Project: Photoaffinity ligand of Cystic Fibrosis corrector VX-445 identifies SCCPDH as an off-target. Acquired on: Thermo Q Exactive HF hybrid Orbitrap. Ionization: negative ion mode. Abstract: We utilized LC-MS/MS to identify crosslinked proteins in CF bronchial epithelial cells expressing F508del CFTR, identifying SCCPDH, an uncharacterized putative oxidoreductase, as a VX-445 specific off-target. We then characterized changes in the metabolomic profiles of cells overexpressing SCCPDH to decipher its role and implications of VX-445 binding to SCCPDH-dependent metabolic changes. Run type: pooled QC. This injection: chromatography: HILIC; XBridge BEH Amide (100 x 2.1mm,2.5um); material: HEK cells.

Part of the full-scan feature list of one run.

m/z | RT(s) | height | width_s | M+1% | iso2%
128.996 | 500 | 3.4e4 | 8 | - | -
249.019 | 500 | 3.3e4 | 5 | - | -
465.018 | 500 | 2.8e4 | 11 | - | -
418.183 | 500 | 2.2e5 | 4 | 22 | -
367.105 | 500 | 8.5e4 | 6 | - | -
193.035 | 500 | 6.6e4 | 5 | - | -
99.009 | 500 | 3.9e4 | 5 | - | -
110.024 | 500 | 3.0e4 | 8 | - | -
96.960 | 500 | 3.0e4 | 6 | - | -
391.002 | 500 | 3.0e4 | 3 | - | -
598.247 | 500 | 2.8e4 | 3 | - | -
114.055 | 501 | 9.1e4 | 4 | - | -
185.056 | 501 | 7.3e4 | 4 | - | -
247.093 | 501 | 4.5e4 | 5 | - | -
261.003 | 501 | 4.1e4 | 7 | - | -
697.105 | 501 | 4.0e4 | 4 | - | -
363.028 | 501 | 3.1e4 | 2 | - | -
211.000 | 501 | 3.1e4 | 4 | - | -
308.098 | 501 | 1.2e5 | 5 | - | -
229.083 | 501 | 9.7e4 | 4 | - | -
116.928 | 501 | 5.9e4 | 8 | - | -
409.067 | 501 | 4.7e4 | 4 | - | -
303.056 | 501 | 4.1e4 | 6 | - | -
414.043 | 501 | 1.9e5 | 6 | - | -
293.081 | 501 | 1.5e5 | 4 | 15 | -
518.070 | 501 | 8.1e4 | 4 | 24 | -
216.099 | 501 | 4.8e4 | 4 | - | -
482.031 | 501 | 3.7e4 | 6 | - | -
233.078 | 502 | 1.2e5 | 4 | - | -
445.981 | 502 | 4.0e4 | 6 | - | -
331.022 | 502 | 3.1e4 | 11 | - | -
693.120 | 502 | 1.3e5 | 5 | - | -
444.033 | 502 | 8.5e4 | 5 | - | -
466.015 | 502 | 3.5e4 | 6 | - | -
715.102 | 502 | 6.8e4 | 5 | 26 | -
201.135 | 502 | 4.5e4 | 6 | - | -
387.115 | 504 | 4.3e4 | 9 | - | -
630.113 | 505 | 3.7e4 | 6 | - | -
670.093 | 505 | 6.7e4 | 5 | 25 | -
128.034 | 506 | 7.7e4 | 5 | - | -
647.066 | 507 | 4.2e4 | 5 | 27 | -
391.017 | 507 | 4.2e4 | 7 | - | -
133.033 | 507 | 3.2e4 | 9 | - | -
88.040 | 507 | 7.6e4 | 10 | - | -
236.023 | 508 | 9.7e4 | 6 | - | -
132.867 | 508 | 8.9e4 | 5 | - | -
96.970 | 508 | 1.4e5 | 3 | - | -
89.024 | 512 | 2.3e5 | 4 | - | -
421.006 | 513 | 1.4e5 | 5 | 13 | -
404.053 | 513 | 4.0e4 | 9 | - | -
595.950 | 514 | 3.6e4 | 13 | - | -
132.867 | 514 | 1.9e5 | 11 | - | -
128.035 | 514 | 7.7e4 | 5 | - | -
96.960 | 514 | 2.8e4 | 2 | - | -
444.033 | 515 | 8.6e4 | 10 | - | -
346.843 | 515 | 3.1e4 | 20 | - | -
444.820 | 516 | 8.1e4 | 14 | - | -
475.989 | 516 | 1.2e5 | 12 | - | -
280.036 | 516 | 1.0e5 | 13 | - | -
671.944 | 516 | 5.5e4 | 9 | - | -
268.983 | 516 | 5.2e4 | 9 | - | -
378.013 | 516 | 4.9e4 | 14 | - | -
586.855 | 516 | 4.7e4 | 5 | - | -
229.067 | 516 | 2.9e4 | 17 | 22 | -
261.073 | 517 | 2.1e5 | 8 | 10 | -
488.877 | 517 | 1.2e5 | 6 | - | -
573.967 | 517 | 1.1e5 | 10 | 8 | -
98.974 | 517 | 6.1e4 | 9 | - | -
158.925 | 517 | 1.6e5 | 8 | - | -
196.950 | 517 | 3.6e4 | 8 | - | -
769.922 | 517 | 3.4e4 | 7 | - | -
418.039 | 517 | 3.4e4 | 12 | - | -
706.814 | 517 | 3.1e4 | 8 | - | -
80.963 | 517 | 2.8e4 | 8 | - | -
510.860 | 518 | 1.1e5 | 10 | - | -
259.022 | 518 | 6.2e4 | 6 | - | -
608.838 | 518 | 5.5e4 | 8 | - | -
128.035 | 518 | 9.0e4 | 17 | - | -
164.956 | 518 | 5.5e4 | 85 | - | -
89.024 | 518 | 2.3e5 | 4 | - | -
693.927 | 519 | 3.6e4 | 13 | - | -
314.905 | 519 | 1.7e5 | 17 | - | -
542.797 | 519 | 4.7e4 | 11 | - | -
356.999 | 519 | 3.6e4 | 10 | - | -
198.917 | 519 | 3.4e4 | 25 | - | -
196.894 | 519 | 6.2e4 | 30 | - | -
302.052 | 519 | 3.1e4 | 18 | - | -
89.024 | 520 | 2.3e5 | 2 | - | -
132.867 | 520 | 1.4e5 | 2 | - | -
791.904 | 520 | 3.5e4 | 11 | - | -
348.044 | 520 | 2.8e4 | 6 | - | -
445.017 | 520 | 8.8e4 | 6 | 13 | -
266.968 | 521 | 3.0e4 | 13 | - | -
347.040 | 521 | 2.4e5 | 7 | - | -
630.819 | 522 | 3.5e4 | 14 | - | -
564.779 | 522 | 3.1e4 | 15 | - | -
89.024 | 522 | 2.3e5 | 5 | - | -
96.967 | 523 | 4.2e4 | 4 | - | -
112.985 | 523 | 2.2e5 | 5 | - | -
216.928 | 523 | 1.1e5 | 35 | - | -
152.002 | 523 | 3.5e4 | 6 | - | -
532.843 | 523 | 4.7e4 | 16 | - | -
411.022 | 524 | 8.7e4 | 6 | 13 | -
434.865 | 524 | 3.6e4 | 21 | - | -
313.044 | 524 | 1.9e5 | 7 | 10 | -
275.089 | 525 | 5.7e4 | 6 | 16 | -
112.985 | 527 | 2.3e5 | 6 | - | -
326.989 | 527 | 8.8e4 | 7 | - | -
211.001 | 527 | 3.9e4 | 12 | - | -
229.012 | 528 | 2.2e5 | 7 | 6 | -
219.062 | 528 | 5.2e4 | 6 | - | -
132.029 | 529 | 6.8e4 | 16 | - | -
293.939 | 530 | 3.1e4 | 6 | - | -
291.943 | 530 | 6.7e4 | 6 | - | -
112.985 | 531 | 2.3e5 | 3 | - | -
89.024 | 531 | 2.1e5 | 6 | - | -
246.073 | 533 | 7.2e4 | 5 | 9 | -
426.012 | 534 | 5.3e4 | 5 | - | -
321.130 | 535 | 1.1e5 | 6 | - | -
419.108 | 535 | 4.7e4 | 5 | 14 | -
253.050 | 535 | 4.0e4 | 4 | - | -
187.120 | 537 | 3.0e4 | 5 | - | -
112.985 | 537 | 2.4e5 | 5 | - | -
174.040 | 537 | 6.7e4 | 9 | - | -
273.038 | 538 | 6.9e4 | 13 | 10 | -
112.985 | 538 | 2.3e5 | 1 | - | -
138.984 | 539 | 4.5e4 | 10 | - | -
398.026 | 540 | 7.7e4 | 8 | - | -
405.092 | 542 | 2.1e5 | 5 | 13 | -
89.024 | 544 | 2.2e5 | 18 | - | -
131.082 | 546 | 1.6e5 | 2 | - | -
132.867 | 547 | 1.2e5 | 2 | - | -
252.039 | 547 | 6.7e4 | 8 | 9 | -
93.046 | 547 | 3.8e4 | 7 | - | -
467.035 | 547 | 3.4e4 | 7 | - | -
271.082 | 548 | 3.5e4 | 6 | - | -
391.040 | 548 | 2.9e4 | 7 | - | -
131.082 | 548 | 2.1e5 | 4 | 5 | -
132.867 | 549 | 1.2e5 | 3 | - | -
267.072 | 550 | 2.8e4 | 28 | - | -
229.046 | 550 | 5.5e4 | 5 | - | -
280.104 | 550 | 3.9e4 | 5 | - | -
247.057 | 551 | 1.6e5 | 6 | 9 | -
450.173 | 551 | 8.2e4 | 5 | 22 | -
231.027 | 552 | 5.2e4 | 6 | - | -
210.028 | 552 | 5.5e4 | 11 | - | -
89.024 | 555 | 2.0e5 | 4 | - | -
338.989 | 555 | 3.0e4 | 7 | - | -
420.022 | 556 | 4.4e4 | 8 | - | -
322.045 | 556 | 2.1e5 | 8 | - | -
241.012 | 556 | 1.4e5 | 5 | 6 | -
460.028 | 557 | 5.4e4 | 7 | - | -
422.088 | 558 | 8.1e4 | 6 | - | -
132.867 | 559 | 1.7e5 | 11 | - | -
357.000 | 560 | 8.5e4 | 28 | - | -
89.024 | 561 | 2.3e5 | 8 | - | -
336.888 | 561 | 3.7e4 | 34 | - | -
213.085 | 561 | 4.1e4 | 5 | - | -
135.029 | 561 | 3.0e4 | 7 | - | -
225.099 | 563 | 4.7e4 | 6 | - | -
171.006 | 563 | 1.4e5 | 6 | - | -
294.036 | 563 | 3.0e4 | 5 | - | -
336.051 | 563 | 3.0e4 | 5 | - | -
392.013 | 564 | 3.5e4 | 6 | 34 | -
89.024 | 564 | 2.1e5 | 3 | - | -
131.082 | 565 | 6.0e4 | 3 | - | -
371.015 | 566 | 4.8e4 | 6 | - | -
131.082 | 566 | 5.5e4 | 4 | - | -
260.026 | 568 | 3.2e4 | 24 | - | -
334.126 | 568 | 4.6e4 | 5 | 19 | -
258.039 | 571 | 2.3e5 | 5 | 7 | -
89.024 | 572 | 2.1e5 | 6 | - | -
408.163 | 575 | 3.0e4 | 5 | 21 | -
549.168 | 576 | 4.9e4 | 6 | - | -
784.152 | 576 | 4.4e4 | 6 | - | -
89.024 | 576 | 2.0e5 | 6 | - | -
112.985 | 576 | 2.3e5 | 4 | - | -
91.030 | 578 | 3.0e4 | 158 | - | -
289.033 | 579 | 1.3e5 | 13 | - | -
348.001 | 579 | 6.1e4 | 6 | - | -
134.864 | 579 | 1.6e5 | 38 | - | -
387.010 | 579 | 3.1e4 | 15 | - | -
132.867 | 579 | 2.0e5 | 34 | - | -
136.862 | 580 | 6.3e4 | 38 | - | -
89.024 | 585 | 2.0e5 | 7 | - | -
343.092 | 585 | 5.7e4 | 8 | 12 | -
112.985 | 587 | 2.3e5 | 6 | - | -
134.047 | 587 | 1.2e5 | 9 | 6 | -
106.041 | 587 | 7.1e4 | 1 | - | -
319.044 | 588 | 3.5e4 | 16 | - | -
89.024 | 591 | 2.0e5 | 7 | - | -
373.102 | 592 | 4.0e4 | 6 | 14 | -
112.985 | 592 | 2.4e5 | 6 | - | -
275.125 | 593 | 2.2e5 | 6 | 13 | -
449.153 | 595 | 6.5e4 | 5 | 20 | -
354.061 | 596 | 1.7e5 | 5 | - | -
261.109 | 596 | 9.7e4 | 5 | 13 | -
89.024 | 597 | 1.9e5 | 4 | - | -
112.936 | 597 | 8.4e4 | 2 | - | -
782.063 | 597 | 5.0e4 | 6 | 24 | -
858.058 | 597 | 3.4e4 | 7 | 36 | -
73.569 | 598 | 9.3e4 | 6 | - | -
730.092 | 598 | 7.0e4 | 6 | 24 | -
711.092 | 598 | 6.3e4 | 4 | 52 | -
761.084 | 598 | 7.8e4 | 6 | 25 | -
662.605 | 598 | 6.0e4 | 4 | - | -
993.659 | 598 | 3.4e4 | 4 | 111 | -
475.091 | 599 | 3.0e4 | 7 | - | -
89.024 | 599 | 1.9e5 | 2 | - | -
112.936 | 599 | 1.1e5 | 3 | - | -
149.936 | 600 | 3.8e4 | 12 | - | -
193.926 | 600 | 3.6e4 | 15 | - | -
89.024 | 601 | 1.9e5 | 2 | - | -
290.968 | 601 | 3.2e4 | 6 | - | -
133.014 | 601 | 1.4e5 | 29 | - | -
884.172 | 601 | 8.6e4 | 4 | 33 | 15
112.985 | 602 | 2.3e5 | 4 | - | -
89.024 | 602 | 2.0e5 | 2 | - | -
243.042 | 602 | 9.1e4 | 8 | - | -
134.027 | 602 | 4.6e4 | 6 | - | -
443.128 | 602 | 4.9e4 | 4 | 20 | -
320.985 | 603 | 2.9e4 | 8 | - | -
465.110 | 603 | 2.8e4 | 5 | - | -
133.014 | 603 | 1.3e5 | 10 | - | -
481.091 | 604 | 3.3e4 | 6 | - | -
106.041 | 604 | 6.8e4 | 1 | - | -
341.019 | 605 | 5.8e4 | 9 | - | -
112.985 | 605 | 2.2e5 | 1 | - | -
134.046 | 605 | 5.8e4 | 2 | - | -
335.064 | 605 | 5.3e4 | 5 | - | -
89.024 | 605 | 2.0e5 | 4 | - | -
438.997 | 605 | 3.1e4 | 8 | - | -
90.010 | 607 | 5.3e4 | 14 | - | -
112.985 | 607 | 2.3e5 | 3 | - | -
132.867 | 607 | 1.3e5 | 4 | - | -
89.025 | 609 | 1.8e5 | 1 | - | -
112.985 | 610 | 2.2e5 | 10 | - | -
533.106 | 612 | 6.7e4 | 5 | - | -
132.867 | 613 | 1.7e5 | 11 | - | -
314.906 | 613 | 3.4e4 | 12 | - | -
164.956 | 613 | 3.9e4 | 13 | - | -
338.067 | 614 | 4.0e4 | 6 | 13 | -
134.864 | 614 | 1.2e5 | 14 | - | -
445.053 | 615 | 3.2e4 | 5 | - | -
136.862 | 616 | 4.9e4 | 15 | - | -
216.928 | 616 | 4.7e4 | 12 | - | -
558.065 | 617 | 8.9e4 | 7 | 19 | -
114.988 | 618 | 1.7e5 | 1 | - | -
126.880 | 619 | 3.7e4 | 3 | - | -
90.010 | 619 | 5.2e4 | 14 | - | -
180.899 | 619 | 3.1e4 | 3 | - | -
89.024 | 620 | 1.7e5 | 2 | - | -
235.926 | 620 | 4.7e4 | 4 | - | -
289.949 | 620 | 1.2e5 | 4 | 28 | 29
132.980 | 620 | 9.4e4 | 3 | - | -
175.968 | 620 | 5.4e4 | 5 | - | -
392.906 | 620 | 3.5e4 | 3 | 41 | 40
500.920 | 620 | 1.2e5 | 4 | 49 | 60
262.930 | 620 | 8.9e4 | 4 | 22 | 59
226.966 | 620 | 5.6e4 | 10 | - | -
616.900 | 620 | 2.9e4 | 3 | 46 | -
96.960 | 621 | 2.2e5 | 1 | - | -
304.909 | 621 | 8.7e4 | 7 | 21 | 32
278.925 | 621 | 7.5e4 | 8 | 27 | 33
276.954 | 621 | 4.7e4 | 6 | - | -
387.941 | 622 | 1.4e5 | 6 | - | -
288.937 | 622 | 6.1e4 | 9 | - | -
192.939 | 622 | 4.9e4 | 9 | - | -
742.801 | 622 | 3.2e4 | 5 | 90 | -
160.982 | 622 | 2.1e5 | 8 | 8 | -
112.985 | 622 | 1.9e5 | 5 | - | -
102.988 | 622 | 6.6e4 | 8 | - | -
115.989 | 623 | 1.5e5 | 7 | - | -
388.937 | 623 | 1.3e5 | 6 | 37 | 20
275.957 | 623 | 1.1e5 | 6 | 18 | -
618.061 | 623 | 6.1e4 | 4 | - | -
362.507 | 623 | 4.0e4 | 2 | - | -
159.475 | 623 | 3.5e4 | 6 | - | -
158.483 | 623 | 3.5e4 | 3 | - | -
120.954 | 623 | 3.3e4 | 10 | - | -
393.511 | 623 | 1.0e5 | 4 | 43 | -
651.048 | 623 | 4.7e4 | 3 | 51 | -
151.520 | 623 | 3.2e4 | 6 | - | -
210.950 | 623 | 1.4e5 | 10 | - | -
132.980 | 623 | 1.2e5 | 6 | - | -
86.994 | 623 | 8.2e4 | 7 | - | -
370.508 | 623 | 8.2e4 | 5 | 52 | -
404.496 | 623 | 6.1e4 | 5 | - | -
371.508 | 623 | 3.7e4 | 4 | - | -
340.946 | 623 | 3.4e4 | 7 | - | -
428.000 | 623 | 3.1e4 | 3 | 63 | -
397.489 | 623 | 3.0e4 | 3 | - | -
677.028 | 623 | 2.9e4 | 5 | - | -
278.915 | 624 | 2.1e5 | 4 | 28 | 26
617.060 | 624 | 1.7e5 | 4 | - | -
164.944 | 624 | 1.2e5 | 7 | - | -
788.032 | 624 | 6.8e4 | 5 | 51 | 45
148.949 | 624 | 5.8e4 | 9 | - | -
134.047 | 624 | 5.7e4 | 22 | - | -
392.895 | 624 | 5.6e4 | 4 | - | -
404.997 | 624 | 5.4e4 | 3 | 75 | -
70.999 | 624 | 4.7e4 | 6 | - | -
628.051 | 624 | 4.1e4 | 4 | - | -
666.045 | 624 | 3.6e4 | 5 | 58 | -
244.964 | 624 | 3.3e4 | 6 | - | -
506.876 | 624 | 3.2e4 | 4 | - | -
210.940 | 624 | 2.0e5 | 5 | 16 | 14
262.903 | 624 | 5.6e4 | 4 | - | -
427.499 | 624 | 3.5e4 | 5 | - | -
98.956 | 624 | 2.2e5 | 1 | - | -
89.024 | 624 | 2.0e5 | 7 | - | -
120.944 | 624 | 5.8e4 | 5 | - | -
98.964 | 624 | 5.7e4 | 5 | - | -
704.044 | 624 | 4.8e4 | 5 | - | -
617.562 | 625 | 8.6e4 | 4 | 30 | -
136.939 | 625 | 7.7e4 | 5 | - | -
430.979 | 625 | 3.7e4 | 3 | 72 | -
262.912 | 625 | 3.4e4 | 6 | - | -
194.927 | 625 | 8.0e4 | 4 | - | -
396.489 | 625 | 6.0e4 | 5 | 60 | -
97.959 | 625 | 4.9e4 | 4 | - | -
98.956 | 625 | 2.2e5 | 2 | - | -
164.944 | 625 | 1.1e5 | 4 | 15 | 16
726.016 | 625 | 6.0e4 | 5 | 53 | -
116.928 | 625 | 5.3e4 | 20 | - | -
430.478 | 625 | 3.7e4 | 4 | - | -
422.472 | 625 | 3.4e4 | 5 | - | -
180.973 | 627 | 3.8e4 | 12 | - | -
158.986 | 627 | 3.9e4 | 4 | - | -
78.959 | 629 | 2.1e5 | 0 | - | -
132.868 | 629 | 1.1e5 | 2 | - | -
89.024 | 629 | 1.6e5 | 2 | - | -
78.959 | 629 | 2.1e5 | 4 | - | -
248.078 | 629 | 3.9e4 | 14 | - | -
112.985 | 630 | 1.9e5 | 1 | - | -
134.047 | 630 | 4.4e4 | 26 | - | -
112.985 | 633 | 2.1e5 | 2 | - | -
89.024 | 634 | 1.6e5 | 3 | - | -
106.041 | 635 | 5.2e4 | 6 | - | -
259.023 | 635 | 2.0e5 | 8 | 8 | 3
112.985 | 636 | 2.1e5 | 4 | - | -
89.024 | 636 | 1.7e5 | 1 | - | -
132.867 | 637 | 2.1e5 | 8 | - | -
132.867 | 638 | 2.1e5 | 2 | - | -
89.024 | 638 | 1.6e5 | 3 | - | -
112.985 | 640 | 2.2e5 | 4 | - | -
132.867 | 640 | 2.1e5 | 2 | - | -
89.024 | 640 | 1.6e5 | 1 | - | -
89.024 | 641 | 1.6e5 | 2 | - | -
112.985 | 642 | 2.1e5 | 2 | - | -
132.867 | 642 | 2.0e5 | 1 | - | -
89.024 | 642 | 1.8e5 | 7 | - | -
587.032 | 644 | 4.9e4 | 8 | 21 | -
90.010 | 644 | 5.9e4 | 13 | - | -
685.008 | 644 | 3.8e4 | 8 | 27 | -
106.041 | 645 | 7.7e4 | 1 | - | -
90.010 | 646 | 5.4e4 | 1 | - | -
112.985 | 646 | 2.2e5 | 3 | - | -
231.932 | 646 | 6.5e4 | 25 | - | -
425.081 | 646 | 6.9e4 | 7 | 15 | 11
96.960 | 646 | 1.6e5 | 3 | - | -
112.985 | 647 | 2.2e5 | 1 | - | -
132.867 | 647 | 2.1e5 | 4 | - | -
112.985 | 648 | 2.1e5 | 1 | - | -
91.030 | 648 | 2.9e4 | 4 | - | -
195.051 | 649 | 3.2e4 | 31 | - | -
78.959 | 649 | 2.2e5 | 6 | - | -
112.985 | 649 | 2.2e5 | 2 | - | -
109.040 | 649 | 3.6e4 | 40 | - | -
164.956 | 650 | 3.6e4 | 31 | - | -
90.010 | 650 | 5.1e4 | 7 | - | -
112.985 | 652 | 2.2e5 | 3 | 3 | -
132.867 | 652 | 2.2e5 | 4 | - | -
89.024 | 652 | 1.7e5 | 4 | - | -
536.070 | 652 | 3.3e4 | 6 | - | -
216.928 | 653 | 3.9e4 | 28 | - | -
176.935 | 653 | 3.1e4 | 30 | - | -
89.024 | 654 | 1.7e5 | 2 | - | -
132.867 | 655 | 1.9e5 | 12 | - | -
78.959 | 655 | 2.2e5 | 2 | - | -
353.005 | 655 | 5.2e4 | 8 | 11 | -
89.024 | 655 | 1.7e5 | 2 | - | -
588.076 | 656 | 1.4e5 | 7 | 20 | -
78.959 | 657 | 2.2e5 | 6 | - | -
89.024 | 657 | 1.6e5 | 1 | - | -
91.030 | 657 | 2.8e4 | 9 | - | -
191.019 | 658 | 2.3e5 | 22 | - | -
89.024 | 658 | 1.6e5 | 1 | - | -
194.946 | 658 | 6.0e4 | 29 | - | -
96.960 | 659 | 7.2e4 | 2 | - | -
633.129 | 659 | 3.0e4 | 7 | - | -
133.014 | 659 | 3.4e4 | 30 | - | -
112.985 | 662 | 2.2e5 | 5 | - | -
89.024 | 663 | 1.6e5 | 10 | - | -
174.946 | 665 | 3.0e4 | 2 | - | -
96.960 | 665 | 3.9e4 | 44 | - | -
112.985 | 666 | 2.0e5 | 2 | - | -
164.927 | 667 | 5.5e4 | 19 | - | -
502.860 | 667 | 4.9e4 | 9 | - | -
434.872 | 668 | 1.5e5 | 7 | - | -
